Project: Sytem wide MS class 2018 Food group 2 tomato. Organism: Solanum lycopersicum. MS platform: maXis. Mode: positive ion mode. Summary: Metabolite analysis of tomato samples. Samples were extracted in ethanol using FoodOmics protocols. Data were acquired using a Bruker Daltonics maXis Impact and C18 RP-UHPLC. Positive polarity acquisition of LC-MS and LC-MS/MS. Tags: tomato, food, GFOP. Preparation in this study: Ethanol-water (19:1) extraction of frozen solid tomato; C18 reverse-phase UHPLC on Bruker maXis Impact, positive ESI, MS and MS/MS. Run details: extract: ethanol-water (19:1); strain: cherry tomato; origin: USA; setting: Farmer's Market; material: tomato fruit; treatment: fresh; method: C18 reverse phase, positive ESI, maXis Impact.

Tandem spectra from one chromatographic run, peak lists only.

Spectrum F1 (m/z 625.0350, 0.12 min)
{477.989, 5}, {540.006, 11}, {558.016, 5}, {622.029, 100},
{623.032, 18}

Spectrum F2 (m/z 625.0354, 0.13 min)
{477.989, 5}, {540.007, 12}, {558.017, 5}, {622.029, 100},
{623.032, 18}

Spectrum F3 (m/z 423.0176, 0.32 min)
{136.077, 7}, {165.055, 10}, {182.082, 6}, {215.016, 6},
{230.991, 100}, {231.085, 10}, {231.994, 6}, {232.991, 10}

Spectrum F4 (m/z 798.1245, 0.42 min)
{160.077, 100}, {161.080, 14}, {177.103, 17}, {622.029, 20},
{623.037, 3}

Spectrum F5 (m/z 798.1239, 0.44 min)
{160.077, 100}, {161.080, 11}, {177.104, 16}, {622.028, 19},
{623.034, 4}

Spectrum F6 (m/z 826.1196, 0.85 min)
{188.071, 25}, {189.076, 4}, {205.098, 10}, {622.029, 100},
{623.032, 16}

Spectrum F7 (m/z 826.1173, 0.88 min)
{188.072, 24}, {189.075, 4}, {205.097, 10}, {622.029, 100},
{623.031, 15}

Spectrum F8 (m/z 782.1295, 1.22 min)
{144.082, 100}, {145.085, 16}, {161.106, 15}, {162.110, 4},
{622.028, 28}

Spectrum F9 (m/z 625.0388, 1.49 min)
{477.990, 4}, {540.007, 11}, {558.017, 4}, {622.029, 100},
{623.032, 18}

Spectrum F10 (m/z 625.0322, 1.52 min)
{477.990, 5}, {540.006, 12}, {558.017, 4}, {622.029, 100},
{623.032, 18}

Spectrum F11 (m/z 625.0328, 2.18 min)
{477.990, 5}, {540.006, 11}, {558.016, 4}, {622.029, 100},
{623.031, 19}

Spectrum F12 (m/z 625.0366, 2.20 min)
{477.990, 4}, {540.007, 12}, {558.016, 4}, {622.029, 100},
{623.032, 19}
